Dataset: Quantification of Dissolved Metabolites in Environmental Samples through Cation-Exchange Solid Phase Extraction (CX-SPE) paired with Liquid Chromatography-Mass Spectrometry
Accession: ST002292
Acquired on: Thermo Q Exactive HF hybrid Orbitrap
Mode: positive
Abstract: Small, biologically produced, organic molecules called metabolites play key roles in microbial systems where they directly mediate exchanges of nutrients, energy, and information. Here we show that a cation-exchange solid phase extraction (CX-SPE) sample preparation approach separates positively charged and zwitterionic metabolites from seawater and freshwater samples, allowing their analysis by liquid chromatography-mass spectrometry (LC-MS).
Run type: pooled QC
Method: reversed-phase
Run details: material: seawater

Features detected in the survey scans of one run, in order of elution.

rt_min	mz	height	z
1.31	107.086	1.1e5	-
1.31	156.041	6.4e4	-
1.31	173.080	6.2e4	-
1.31	139.052	5.9e4	-
1.31	128.036	5.9e4	-
1.32	132.004	2.4e5	-
1.32	103.055	1.8e5	-
1.32	163.050	8.8e4	-
1.32	214.906	5.7e4	-
1.32	133.086	5.2e4	-
1.32	183.988	5.1e4	-
1.32	167.120	5.0e4	-
1.32	136.025	4.5e4	-
1.32	140.034	1.9e5	-
1.32	149.027	1.2e5	-
1.32	201.110	8.9e4	-
1.32	93.070	5.6e4	-
1.32	224.186	4.6e4	-
1.33	234.161	1.1e5	-
1.33	155.107	1.0e5	-
1.33	277.105	8.2e4	-
1.33	179.128	7.0e4	-
1.33	254.196	5.6e4	-
1.33	209.139	5.0e4	-
1.33	235.118	4.7e4	-
1.33	96.961	4.5e4	-
1.34	110.522	9.0e4	-
1.34	213.196	7.7e4	-
1.34	173.129	4.8e4	-
1.34	298.186	3.6e5	1
1.34	111.044	3.3e5	-
1.34	275.110	2.3e5	-
1.34	138.555	9.3e4	-
1.34	221.060	5.4e4	-
1.34	208.028	5.1e4	-
1.34	231.120	4.8e4	-
1.35	178.123	3.2e5	1
1.35	253.128	3.1e5	-
1.35	270.155	2.8e5	-
1.35	234.158	1.7e5	-
1.35	316.197	8.1e4	-
1.35	127.047	6.2e4	-
1.35	258.065	5.8e4	-
1.35	212.060	4.8e4	-
1.36	150.085	1.2e5	-
1.36	110.522	1.1e5	-
1.36	267.134	7.8e4	-
1.36	210.044	6.2e4	-
1.36	102.533	4.8e4	-
1.37	116.017	2.2e5	-
1.37	182.053	1.5e5	-
1.37	353.039	1.2e5	-
1.37	243.098	1.1e5	-
1.37	173.081	9.5e4	-
1.37	304.023	8.4e4	-
1.37	125.071	8.2e4	-
1.37	326.001	7.9e4	-
1.37	279.995	6.9e4	-
1.37	117.055	5.9e4	-
1.37	312.012	3.9e5	-
1.37	339.033	3.5e5	1
1.37	336.994	2.6e5	-
1.37	330.022	1.9e5	-
1.37	316.016	1.4e5	-
1.37	332.999	1.3e5	-
1.37	497.037	1.2e5	-
1.37	244.986	1.1e5	-
1.37	265.080	1.1e5	-
1.37	327.039	1.1e5	-
1.37	233.152	8.6e4	-
1.37	170.544	7.6e4	-
1.37	394.989	6.7e4	-
1.37	346.071	5.2e4	-
1.37	221.092	5.1e4	-
1.37	378.021	5.1e4	-
1.38	298.006	1.5e5	-
1.38	367.027	1.1e5	-
1.38	305.044	7.7e4	-
1.38	99.014	6.6e4	-
1.38	153.055	6.3e4	-
1.38	208.133	8.5e4	-
1.38	164.046	4.5e4	-
1.39	135.081	9.5e4	-
1.39	113.060	2.6e5	-
1.39	143.070	9.8e4	-
1.39	147.055	5.4e4	-
1.39	183.988	5.0e4	-
1.39	283.104	4.9e4	-
1.40	130.967	1.0e5	-
1.40	99.014	6.0e4	-
1.40	248.051	5.7e4	-
1.41	127.039	1.0e5	-
1.41	183.015	4.8e4	-
1.41	186.113	4.6e4	-
1.41	237.087	3.2e5	1
1.41	489.532	7.6e4	-
1.41	512.535	6.7e4	-
1.42	197.941	1.7e5	-
1.42	173.081	8.2e4	-
1.42	226.039	7.7e4	-
1.42	141.055	6.2e4	-
1.42	134.036	5.6e4	-
1.42	127.075	1.2e5	-
1.42	174.055	5.7e4	-
1.42	176.092	5.7e4	-
1.43	230.048	1.9e5	-
1.43	123.117	6.6e4	-
1.43	350.012	5.1e4	-
1.44	110.522	1.0e5	-
1.44	155.045	5.9e4	-
1.44	391.039	4.7e4	-
1.45	180.102	1.1e5	-
1.45	99.014	8.6e4	-
1.45	214.253	4.6e4	-
1.46	218.092	7.8e4	-
1.46	130.065	2.0e5	-
1.46	142.086	9.4e4	-
1.46	330.213	5.7e4	-
1.47	149.023	2.3e5	-
1.48	185.117	4.7e4	-
1.48	155.118	6.2e4	-
1.48	135.055	5.7e4	-
1.48	238.165	5.5e4	-
1.48	202.144	5.1e4	-
1.49	146.060	1.1e5	-
1.49	183.989	5.3e4	-
1.49	229.155	4.9e4	-
1.49	127.076	1.5e5	-
1.49	198.149	7.7e4	-
1.49	171.065	6.3e4	-
1.50	128.107	1.6e5	-
1.50	172.133	1.4e5	-
1.50	222.551	5.3e4	-
1.50	253.118	5.1e4	-
1.50	163.050	4.8e4	-
1.51	210.149	6.9e4	-
1.51	226.165	5.4e4	-
1.51	209.139	1.7e5	-
1.51	254.196	1.2e5	-
1.51	99.014	6.0e4	-
1.51	102.533	5.0e4	-
1.52	231.120	9.0e4	-
1.53	179.128	1.1e5	-
1.53	224.186	7.2e4	-
1.53	268.176	5.5e4	-
1.53	196.155	4.8e4	-
1.54	201.110	5.5e4	-
1.54	245.100	4.5e4	-
1.54	131.070	5.2e4	-
1.55	216.159	5.2e4	-
1.55	170.118	2.4e5	-
1.55	167.107	1.2e5	-
1.55	127.075	8.5e4	-
1.55	223.108	4.5e4	-
1.56	149.023	2.2e5	-
1.56	147.102	6.1e4	-
1.56	102.533	4.8e4	-
1.57	183.989	5.6e4	-
1.57	149.117	4.3e5	1
1.57	194.175	3.6e5	1
1.57	141.091	1.5e5	-
1.57	131.107	8.4e4	-
1.58	113.096	1.3e5	-
1.58	117.091	5.4e4	-
1.58	233.070	4.7e4	-
1.58	166.144	5.1e4	-
1.59	248.186	8.5e4	-
1.60	110.522	9.8e4	-
1.60	163.050	1.1e5	-
1.61	225.110	5.9e4	-
1.61	231.171	5.5e4	-
1.61	268.049	5.6e4	-
1.62	185.117	5.4e4	-
1.62	102.533	5.0e4	-
1.62	220.081	8.8e4	-
1.62	143.534	6.4e4	-
1.62	189.076	4.8e4	-
1.63	161.065	7.0e4	-
1.63	248.113	4.7e4	-
1.63	198.149	3.4e5	1
1.63	110.060	2.0e5	-
1.63	136.073	1.6e5	-
1.63	206.102	1.1e5	-
1.63	159.149	7.6e4	-
1.63	96.081	4.6e4	-
1.64	149.023	2.3e5	-
1.64	158.118	9.7e4	-
1.64	127.076	8.9e4	-
1.64	234.134	8.7e4	-
1.64	218.139	6.8e4	-
1.64	169.047	5.4e4	-
1.64	211.058	1.3e5	-
1.64	226.039	1.2e5	-
1.64	198.008	6.7e4	-
1.64	154.086	5.7e4	-
1.64	172.097	5.4e4	-
1.65	101.024	2.9e5	-
1.65	237.124	8.2e4	-
1.65	134.036	7.9e4	-
1.65	321.131	5.9e4	-
